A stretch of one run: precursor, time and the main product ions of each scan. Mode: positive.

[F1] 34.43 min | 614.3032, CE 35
* {"mz": 599.8496, "i": 142}
* {"mz": 597.3530, "i": 379}
* {"mz": 596.6186, "i": 160}
* {"mz": 595.7505, "i": 999}
* {"mz": 586.5472, "i": 167}
* {"mz": 569.5222, "i": 215}
* {"mz": 544.0568, "i": 128}
* {"mz": 358.3438, "i": 116}
* {"mz": 344.7332, "i": 161}
* {"mz": 325.1417, "i": 180}

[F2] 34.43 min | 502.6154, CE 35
* {"mz": 485.0869, "i": 999}
* {"mz": 483.9269, "i": 807}
* {"mz": 466.5196, "i": 620}
* {"mz": 460.4059, "i": 283}
* {"mz": 458.7782, "i": 156}
* {"mz": 430.7237, "i": 368}
* {"mz": 402.9945, "i": 146}
* {"mz": 396.7782, "i": 258}
* {"mz": 388.1307, "i": 193}
* {"mz": 226.1142, "i": 158}

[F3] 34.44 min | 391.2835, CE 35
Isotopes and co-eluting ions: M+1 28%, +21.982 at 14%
* {"mz": 380.4706, "i": 138}
* {"mz": 375.2029, "i": 349}
* {"mz": 374.3546, "i": 236}
* {"mz": 347.1001, "i": 112}
* {"mz": 280.0595, "i": 208}
* {"mz": 279.2429, "i": 131}
* {"mz": 166.9544, "i": 274}
* {"mz": 150.0511, "i": 548}
* {"mz": 148.9365, "i": 999}
* {"mz": 126.9191, "i": 66}

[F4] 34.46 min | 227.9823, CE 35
* {"mz": 210.1422, "i": 38}
* {"mz": 186.8982, "i": 999}

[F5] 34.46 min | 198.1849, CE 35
* {"mz": 180.0595, "i": 504}
* {"mz": 157.0162, "i": 970}
* {"mz": 111.0314, "i": 456}
* {"mz": 107.0550, "i": 704}
* {"mz": 97.0022, "i": 846}
* {"mz": 95.0409, "i": 596}
* {"mz": 93.0706, "i": 550}
* {"mz": 83.0276, "i": 999}
* {"mz": 81.0674, "i": 450}
* {"mz": 68.9618, "i": 538}

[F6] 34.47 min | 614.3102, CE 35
* {"mz": 596.9124, "i": 229}
* {"mz": 596.0025, "i": 999}
* {"mz": 577.9648, "i": 258}
* {"mz": 570.2940, "i": 155}
* {"mz": 568.1939, "i": 345}
* {"mz": 551.9512, "i": 230}
* {"mz": 510.2504, "i": 177}
* {"mz": 404.8524, "i": 337}
* {"mz": 286.7029, "i": 124}
* {"mz": 281.2497, "i": 141}

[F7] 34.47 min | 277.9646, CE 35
* {"mz": 260.1400, "i": 106}
* {"mz": 259.0937, "i": 201}
* {"mz": 250.9873, "i": 35}
* {"mz": 248.0354, "i": 35}
* {"mz": 237.0616, "i": 517}
* {"mz": 235.1778, "i": 999}
* {"mz": 231.1670, "i": 37}
* {"mz": 221.0870, "i": 97}
* {"mz": 207.2601, "i": 32}
* {"mz": 106.9437, "i": 45}

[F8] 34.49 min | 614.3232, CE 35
* {"mz": 597.2790, "i": 347}
* {"mz": 596.1239, "i": 999}
* {"mz": 591.8732, "i": 219}
* {"mz": 586.2703, "i": 604}
* {"mz": 567.7606, "i": 332}
* {"mz": 561.4261, "i": 174}
* {"mz": 551.8956, "i": 190}
* {"mz": 539.7252, "i": 281}
* {"mz": 435.3652, "i": 165}
* {"mz": 284.1671, "i": 190}

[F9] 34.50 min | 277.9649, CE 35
* {"mz": 260.2641, "i": 106}
* {"mz": 250.2789, "i": 41}
* {"mz": 237.0301, "i": 684}
* {"mz": 235.1803, "i": 999}
* {"mz": 232.9681, "i": 75}
* {"mz": 222.2419, "i": 40}
* {"mz": 221.1307, "i": 31}
* {"mz": 177.1128, "i": 49}
* {"mz": 171.1850, "i": 31}
* {"mz": 165.9876, "i": 77}

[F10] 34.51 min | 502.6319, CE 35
* {"mz": 485.4353, "i": 999}
* {"mz": 483.9230, "i": 640}
* {"mz": 479.4792, "i": 271}
* {"mz": 461.1102, "i": 217}
* {"mz": 457.5560, "i": 493}
* {"mz": 456.9459, "i": 620}
* {"mz": 454.9336, "i": 254}
* {"mz": 411.9901, "i": 288}
* {"mz": 390.1071, "i": 337}
* {"mz": 298.8076, "i": 436}

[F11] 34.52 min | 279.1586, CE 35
* {"mz": 262.7330, "i": 36}
* {"mz": 261.2039, "i": 219}
* {"mz": 251.8625, "i": 36}
* {"mz": 237.8075, "i": 145}
* {"mz": 236.0719, "i": 57}
* {"mz": 233.0822, "i": 54}
* {"mz": 204.8997, "i": 999}
* {"mz": 201.2302, "i": 72}
* {"mz": 166.9299, "i": 339}
* {"mz": 149.0575, "i": 504}

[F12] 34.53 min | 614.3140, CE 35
* {"mz": 597.2552, "i": 406}
* {"mz": 595.8493, "i": 999}
* {"mz": 590.2278, "i": 191}
* {"mz": 572.8322, "i": 463}
* {"mz": 569.5392, "i": 465}
* {"mz": 567.9297, "i": 517}
* {"mz": 555.0152, "i": 152}
* {"mz": 537.0575, "i": 191}
* {"mz": 522.5255, "i": 233}
* {"mz": 509.6027, "i": 202}

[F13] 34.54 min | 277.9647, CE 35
* {"mz": 263.1911, "i": 41}
* {"mz": 250.8311, "i": 28}
* {"mz": 250.1199, "i": 28}
* {"mz": 237.0612, "i": 450}
* {"mz": 235.1470, "i": 999}
* {"mz": 221.1194, "i": 86}
* {"mz": 206.2524, "i": 25}
* {"mz": 174.9412, "i": 19}
* {"mz": 163.1246, "i": 75}
* {"mz": 134.9747, "i": 32}

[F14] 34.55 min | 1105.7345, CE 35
* {"mz": 1087.8936, "i": 822}
* {"mz": 1084.8910, "i": 215}
* {"mz": 1042.7064, "i": 999}
* {"mz": 1041.8184, "i": 879}
* {"mz": 1023.6814, "i": 235}

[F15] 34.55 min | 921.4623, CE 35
* {"mz": 921.4692, "i": 91}
* {"mz": 902.9749, "i": 416}
* {"mz": 899.2450, "i": 867}
* {"mz": 897.7165, "i": 294}
* {"mz": 875.4626, "i": 209}
* {"mz": 858.5412, "i": 105}
* {"mz": 790.0369, "i": 486}
* {"mz": 678.1252, "i": 999}
* {"mz": 566.1888, "i": 339}
* {"mz": 434.0342, "i": 250}

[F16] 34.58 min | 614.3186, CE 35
* {"mz": 596.5333, "i": 599}
* {"mz": 595.8454, "i": 999}
* {"mz": 594.7048, "i": 230}
* {"mz": 588.9273, "i": 309}
* {"mz": 579.8727, "i": 429}
* {"mz": 578.3362, "i": 695}
* {"mz": 572.4236, "i": 421}
* {"mz": 571.0777, "i": 245}
* {"mz": 560.9226, "i": 319}
* {"mz": 543.3736, "i": 252}

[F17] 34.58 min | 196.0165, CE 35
* {"mz": 178.1183, "i": 77}
* {"mz": 177.0675, "i": 37}
* {"mz": 167.1462, "i": 25}
* {"mz": 162.9690, "i": 34}
* {"mz": 154.9576, "i": 669}
* {"mz": 151.9957, "i": 92}
* {"mz": 151.0900, "i": 33}
* {"mz": 138.9227, "i": 165}
* {"mz": 138.0662, "i": 999}
* {"mz": 132.9241, "i": 27}

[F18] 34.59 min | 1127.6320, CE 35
* {"mz": 1117.4402, "i": 527}
* {"mz": 1073.7520, "i": 999}
* {"mz": 1065.5746, "i": 544}
* {"mz": 768.3726, "i": 844}

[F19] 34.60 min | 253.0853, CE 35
* {"mz": 238.1369, "i": 299}
* {"mz": 234.9255, "i": 678}
* {"mz": 225.0954, "i": 310}
* {"mz": 212.0311, "i": 367}
* {"mz": 211.1787, "i": 149}
* {"mz": 197.0725, "i": 300}
* {"mz": 177.0108, "i": 205}
* {"mz": 174.9922, "i": 144}
* {"mz": 151.0820, "i": 999}
* {"mz": 98.8889, "i": 210}

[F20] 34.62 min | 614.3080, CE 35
* {"mz": 595.9844, "i": 655}
* {"mz": 593.6109, "i": 704}
* {"mz": 572.6644, "i": 459}
* {"mz": 570.6304, "i": 999}
* {"mz": 568.1354, "i": 960}
* {"mz": 532.0038, "i": 685}
* {"mz": 483.8436, "i": 375}
* {"mz": 443.7464, "i": 257}
* {"mz": 375.1327, "i": 284}
* {"mz": 349.3009, "i": 356}

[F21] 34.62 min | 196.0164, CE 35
* {"mz": 178.1469, "i": 40}
* {"mz": 176.8880, "i": 25}
* {"mz": 175.2267, "i": 27}
* {"mz": 173.0135, "i": 22}
* {"mz": 154.8775, "i": 553}
* {"mz": 151.9939, "i": 32}
* {"mz": 138.9857, "i": 136}
* {"mz": 137.9516, "i": 999}
* {"mz": 133.0920, "i": 24}
* {"mz": 88.9672, "i": 73}

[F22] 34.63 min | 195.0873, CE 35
* {"mz": 177.0532, "i": 68}
* {"mz": 154.0293, "i": 25}
* {"mz": 151.0291, "i": 72}
* {"mz": 139.0542, "i": 19}
* {"mz": 138.0443, "i": 999}
* {"mz": 134.9976, "i": 16}
* {"mz": 133.0607, "i": 104}
* {"mz": 110.0328, "i": 31}
* {"mz": 107.0138, "i": 20}
* {"mz": 89.0790, "i": 106}

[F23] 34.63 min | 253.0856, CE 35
* {"mz": 241.1837, "i": 165}
* {"mz": 234.9999, "i": 999}
* {"mz": 232.0286, "i": 161}
* {"mz": 225.1130, "i": 473}
* {"mz": 217.2507, "i": 175}
* {"mz": 212.0055, "i": 181}
* {"mz": 207.2595, "i": 288}
* {"mz": 196.9287, "i": 409}
* {"mz": 175.0806, "i": 200}
* {"mz": 150.9108, "i": 775}

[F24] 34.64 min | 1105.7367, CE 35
* {"mz": 1088.5415, "i": 999}
* {"mz": 1087.2852, "i": 972}
* {"mz": 1064.1519, "i": 414}

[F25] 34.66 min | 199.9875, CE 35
* {"mz": 182.0069, "i": 13}
* {"mz": 158.8666, "i": 999}
* {"mz": 157.8703, "i": 14}

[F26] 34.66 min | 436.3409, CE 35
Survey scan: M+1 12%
* {"mz": 419.0425, "i": 28}
* {"mz": 417.7881, "i": 17}
* {"mz": 412.7047, "i": 21}
* {"mz": 409.1850, "i": 26}
* {"mz": 395.0101, "i": 50}
* {"mz": 391.0518, "i": 999}
* {"mz": 389.4159, "i": 15}
* {"mz": 332.1683, "i": 22}
* {"mz": 278.8778, "i": 21}
* {"mz": 166.8445, "i": 17}

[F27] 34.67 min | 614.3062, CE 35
* {"mz": 603.7357, "i": 313}
* {"mz": 595.5026, "i": 999}
* {"mz": 592.7629, "i": 653}
* {"mz": 586.6362, "i": 490}
* {"mz": 576.8670, "i": 319}
* {"mz": 569.9943, "i": 906}
* {"mz": 568.9133, "i": 465}
* {"mz": 498.6788, "i": 575}
* {"mz": 431.1311, "i": 495}
* {"mz": 324.1092, "i": 397}

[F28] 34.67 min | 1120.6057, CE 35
* {"mz": 1120.6035, "i": 366}
* {"mz": 1088.3103, "i": 422}
* {"mz": 1084.3480, "i": 547}
* {"mz": 1050.9663, "i": 999}
* {"mz": 990.3704, "i": 766}
* {"mz": 779.0008, "i": 675}

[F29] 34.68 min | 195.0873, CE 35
* {"mz": 180.0059, "i": 15}
* {"mz": 176.9497, "i": 101}
* {"mz": 163.0709, "i": 23}
* {"mz": 153.9398, "i": 57}
* {"mz": 150.9787, "i": 67}
* {"mz": 139.0332, "i": 23}
* {"mz": 137.9829, "i": 999}
* {"mz": 133.0530, "i": 133}
* {"mz": 110.0427, "i": 31}
* {"mz": 89.0114, "i": 107}

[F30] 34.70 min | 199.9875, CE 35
* {"mz": 182.0517, "i": 13}
* {"mz": 158.8456, "i": 999}

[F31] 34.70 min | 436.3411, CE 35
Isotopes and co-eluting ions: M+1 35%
* {"mz": 418.8313, "i": 13}
* {"mz": 418.0013, "i": 45}
* {"mz": 416.8660, "i": 21}
* {"mz": 395.6575, "i": 22}
* {"mz": 394.7166, "i": 82}
* {"mz": 391.0149, "i": 999}
* {"mz": 323.1471, "i": 14}
* {"mz": 260.9428, "i": 22}
* {"mz": 260.1027, "i": 19}
* {"mz": 149.0633, "i": 39}

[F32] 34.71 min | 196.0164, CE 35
* {"mz": 172.9555, "i": 30}
* {"mz": 154.8490, "i": 572}
* {"mz": 151.9450, "i": 72}
* {"mz": 150.9645, "i": 60}
* {"mz": 139.0428, "i": 144}
* {"mz": 137.9595, "i": 999}
* {"mz": 133.1165, "i": 50}
* {"mz": 110.0377, "i": 46}
* {"mz": 95.0917, "i": 29}
* {"mz": 88.9258, "i": 36}

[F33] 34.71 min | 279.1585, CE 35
* {"mz": 261.2238, "i": 232}
* {"mz": 255.9500, "i": 55}
* {"mz": 251.2092, "i": 97}
* {"mz": 237.8058, "i": 409}
* {"mz": 233.0243, "i": 81}
* {"mz": 223.0951, "i": 42}
* {"mz": 221.1411, "i": 47}
* {"mz": 204.9912, "i": 999}
* {"mz": 166.9854, "i": 746}
* {"mz": 149.0457, "i": 772}

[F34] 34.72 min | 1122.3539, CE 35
* {"mz": 1092.8230, "i": 84}
* {"mz": 991.2145, "i": 310}
* {"mz": 990.1023, "i": 999}
* {"mz": 891.1635, "i": 103}
* {"mz": 890.1627, "i": 293}
* {"mz": 879.2509, "i": 276}
* {"mz": 878.0544, "i": 464}
* {"mz": 777.9015, "i": 189}
* {"mz": 766.1147, "i": 76}
* {"mz": 455.1182, "i": 83}

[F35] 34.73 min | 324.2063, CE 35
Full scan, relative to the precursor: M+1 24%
* {"mz": 268.1805, "i": 999}
* {"mz": 212.1160, "i": 30}

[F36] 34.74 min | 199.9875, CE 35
* {"mz": 182.0122, "i": 13}
* {"mz": 158.8686, "i": 999}

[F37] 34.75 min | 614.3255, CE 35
* {"mz": 598.6582, "i": 425}
* {"mz": 596.3783, "i": 674}
* {"mz": 595.6376, "i": 999}
* {"mz": 586.7167, "i": 400}
* {"mz": 585.9807, "i": 588}
* {"mz": 577.9792, "i": 259}
* {"mz": 569.7689, "i": 298}
* {"mz": 565.7613, "i": 270}
* {"mz": 555.7885, "i": 371}
* {"mz": 540.2990, "i": 296}

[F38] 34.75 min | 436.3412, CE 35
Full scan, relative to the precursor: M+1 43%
* {"mz": 418.8938, "i": 24}
* {"mz": 417.9664, "i": 26}
* {"mz": 415.4957, "i": 33}
* {"mz": 398.0191, "i": 20}
* {"mz": 394.4803, "i": 23}
* {"mz": 391.1619, "i": 999}
* {"mz": 390.4771, "i": 110}
* {"mz": 378.1801, "i": 25}
* {"mz": 278.9017, "i": 36}
* {"mz": 228.1658, "i": 20}

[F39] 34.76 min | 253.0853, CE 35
* {"mz": 238.2689, "i": 192}
* {"mz": 235.1065, "i": 639}
* {"mz": 233.9758, "i": 152}
* {"mz": 225.2201, "i": 231}
* {"mz": 211.8802, "i": 275}
* {"mz": 207.0025, "i": 255}
* {"mz": 197.1462, "i": 380}
* {"mz": 175.0869, "i": 118}
* {"mz": 151.0072, "i": 999}
* {"mz": 147.1260, "i": 125}

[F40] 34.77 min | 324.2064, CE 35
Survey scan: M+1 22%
* {"mz": 268.1619, "i": 999}
* {"mz": 212.1398, "i": 34}

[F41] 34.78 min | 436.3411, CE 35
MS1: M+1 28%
* {"mz": 420.5105, "i": 65}
* {"mz": 419.0858, "i": 278}
* {"mz": 413.6978, "i": 51}
* {"mz": 409.2061, "i": 41}
* {"mz": 401.8339, "i": 36}
* {"mz": 400.9555, "i": 43}
* {"mz": 392.0341, "i": 999}
* {"mz": 390.9862, "i": 336}
* {"mz": 383.4674, "i": 81}
* {"mz": 273.0036, "i": 40}

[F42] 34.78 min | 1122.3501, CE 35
* {"mz": 991.2040, "i": 117}
* {"mz": 990.1516, "i": 999}
* {"mz": 891.1346, "i": 116}
* {"mz": 890.1570, "i": 273}
* {"mz": 879.2366, "i": 75}
* {"mz": 878.0886, "i": 206}
* {"mz": 858.1825, "i": 33}
* {"mz": 778.1937, "i": 181}
* {"mz": 758.0771, "i": 40}
* {"mz": 659.0519, "i": 35}

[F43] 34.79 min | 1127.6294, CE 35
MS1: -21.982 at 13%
* {"mz": 1091.4277, "i": 999}

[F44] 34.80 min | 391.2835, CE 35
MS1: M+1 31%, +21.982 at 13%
* {"mz": 375.2126, "i": 149}
* {"mz": 374.1286, "i": 295}
* {"mz": 347.1866, "i": 105}
* {"mz": 280.0735, "i": 519}
* {"mz": 279.1149, "i": 186}
* {"mz": 261.7259, "i": 178}
* {"mz": 167.9309, "i": 140}
* {"mz": 166.9473, "i": 358}
* {"mz": 150.0577, "i": 869}
* {"mz": 148.9450, "i": 999}

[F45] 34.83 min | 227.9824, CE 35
* {"mz": 210.1129, "i": 29}
* {"mz": 200.0315, "i": 14}
* {"mz": 186.9269, "i": 999}

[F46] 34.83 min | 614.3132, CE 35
* {"mz": 605.1049, "i": 202}
* {"mz": 597.5096, "i": 999}
* {"mz": 596.6302, "i": 337}
* {"mz": 595.8709, "i": 445}
* {"mz": 573.5398, "i": 260}
* {"mz": 569.2776, "i": 376}
* {"mz": 567.9031, "i": 585}
* {"mz": 540.8596, "i": 325}
* {"mz": 347.7409, "i": 182}
* {"mz": 265.3254, "i": 158}

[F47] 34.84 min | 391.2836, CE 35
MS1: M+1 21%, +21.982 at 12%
* {"mz": 374.9974, "i": 393}
* {"mz": 374.1422, "i": 311}
* {"mz": 351.1700, "i": 243}
* {"mz": 348.7912, "i": 149}
* {"mz": 329.1274, "i": 163}
* {"mz": 302.9496, "i": 145}
* {"mz": 279.8243, "i": 329}
* {"mz": 167.1328, "i": 237}
* {"mz": 149.9136, "i": 963}
* {"mz": 148.9280, "i": 999}

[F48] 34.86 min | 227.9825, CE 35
* {"mz": 210.0147, "i": 24}
* {"mz": 186.9724, "i": 999}

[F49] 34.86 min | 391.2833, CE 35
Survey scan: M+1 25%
* {"mz": 374.2073, "i": 183}
* {"mz": 357.0548, "i": 95}
* {"mz": 354.1359, "i": 85}
* {"mz": 349.0319, "i": 100}
* {"mz": 280.0951, "i": 120}
* {"mz": 260.1092, "i": 81}
* {"mz": 168.0520, "i": 142}
* {"mz": 166.8965, "i": 141}
* {"mz": 149.9995, "i": 556}
* {"mz": 149.1033, "i": 999}

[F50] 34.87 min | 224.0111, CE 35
* {"mz": 208.0884, "i": 124}
* {"mz": 207.1427, "i": 211}
* {"mz": 206.0942, "i": 98}
* {"mz": 200.7759, "i": 108}
* {"mz": 182.8892, "i": 999}
* {"mz": 180.0057, "i": 47}
* {"mz": 165.1869, "i": 64}
* {"mz": 153.1485, "i": 73}
* {"mz": 152.0782, "i": 137}
* {"mz": 137.8436, "i": 22}

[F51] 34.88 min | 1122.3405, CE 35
* {"mz": 991.1624, "i": 473}
* {"mz": 990.1642, "i": 999}
* {"mz": 890.1703, "i": 337}
* {"mz": 879.1741, "i": 70}
* {"mz": 878.2372, "i": 465}
* {"mz": 790.3371, "i": 71}
* {"mz": 778.1765, "i": 169}
* {"mz": 766.1894, "i": 137}
* {"mz": 666.2520, "i": 152}
* {"mz": 566.0664, "i": 61}

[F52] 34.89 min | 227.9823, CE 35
* {"mz": 210.3613, "i": 17}
* {"mz": 209.2918, "i": 11}
* {"mz": 205.0120, "i": 11}
* {"mz": 200.0258, "i": 15}
* {"mz": 186.8757, "i": 999}

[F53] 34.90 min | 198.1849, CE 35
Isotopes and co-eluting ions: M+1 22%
* {"mz": 157.0182, "i": 670}
* {"mz": 121.0076, "i": 589}
* {"mz": 107.0432, "i": 503}
* {"mz": 99.9965, "i": 327}
* {"mz": 97.0157, "i": 818}
* {"mz": 94.9655, "i": 433}
* {"mz": 93.0161, "i": 409}
* {"mz": 83.0312, "i": 999}
* {"mz": 81.0098, "i": 384}
* {"mz": 68.9983, "i": 420}

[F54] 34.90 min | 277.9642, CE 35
* {"mz": 262.1124, "i": 48}
* {"mz": 260.1205, "i": 159}
* {"mz": 256.8364, "i": 61}
* {"mz": 254.8230, "i": 59}
* {"mz": 236.9966, "i": 938}
* {"mz": 235.2418, "i": 999}
* {"mz": 221.2777, "i": 46}
* {"mz": 204.9650, "i": 52}
* {"mz": 198.8889, "i": 57}
* {"mz": 119.0895, "i": 29}

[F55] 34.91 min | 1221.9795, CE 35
* {"mz": 1202.0056, "i": 96}
* {"mz": 1091.2473, "i": 52}
* {"mz": 1090.1201, "i": 999}
* {"mz": 990.1342, "i": 321}
* {"mz": 979.2156, "i": 142}
* {"mz": 978.0922, "i": 228}
* {"mz": 890.2153, "i": 173}
* {"mz": 878.1455, "i": 269}
* {"mz": 778.1813, "i": 118}
* {"mz": 766.0195, "i": 93}

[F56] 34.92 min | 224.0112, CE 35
* {"mz": 208.1259, "i": 79}
* {"mz": 207.0449, "i": 237}
* {"mz": 206.0357, "i": 103}
* {"mz": 205.0051, "i": 40}
* {"mz": 200.7787, "i": 146}
* {"mz": 182.9470, "i": 999}
* {"mz": 178.0946, "i": 35}
* {"mz": 167.1124, "i": 44}
* {"mz": 153.0369, "i": 71}
* {"mz": 152.0360, "i": 57}

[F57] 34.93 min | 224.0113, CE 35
* {"mz": 208.0060, "i": 137}
* {"mz": 207.1346, "i": 264}
* {"mz": 206.1859, "i": 116}
* {"mz": 205.2361, "i": 33}
* {"mz": 200.9081, "i": 95}
* {"mz": 196.0272, "i": 79}
* {"mz": 193.8683, "i": 30}
* {"mz": 182.9402, "i": 999}
* {"mz": 165.1621, "i": 29}
* {"mz": 153.1352, "i": 98}

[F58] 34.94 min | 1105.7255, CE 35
* {"mz": 1086.9374, "i": 999}

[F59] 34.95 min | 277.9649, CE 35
* {"mz": 259.3220, "i": 115}
* {"mz": 249.1534, "i": 25}
* {"mz": 241.1847, "i": 89}
* {"mz": 236.9943, "i": 555}
* {"mz": 235.2142, "i": 999}
* {"mz": 229.2251, "i": 22}
* {"mz": 219.1933, "i": 25}
* {"mz": 217.2090, "i": 32}
* {"mz": 190.9175, "i": 31}
* {"mz": 137.1182, "i": 20}

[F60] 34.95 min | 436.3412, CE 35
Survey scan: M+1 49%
* {"mz": 434.7083, "i": 44}
* {"mz": 420.1468, "i": 115}
* {"mz": 418.7674, "i": 114}
* {"mz": 407.1817, "i": 58}
* {"mz": 396.0531, "i": 75}
* {"mz": 393.7868, "i": 44}
* {"mz": 392.0692, "i": 999}
* {"mz": 390.7446, "i": 117}
* {"mz": 371.8620, "i": 82}
* {"mz": 283.1307, "i": 44}

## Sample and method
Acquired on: LTQ-FT (Thermo Fisher Scientific)
Run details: blank or medium control
Project: LC-MS analysis of parsley
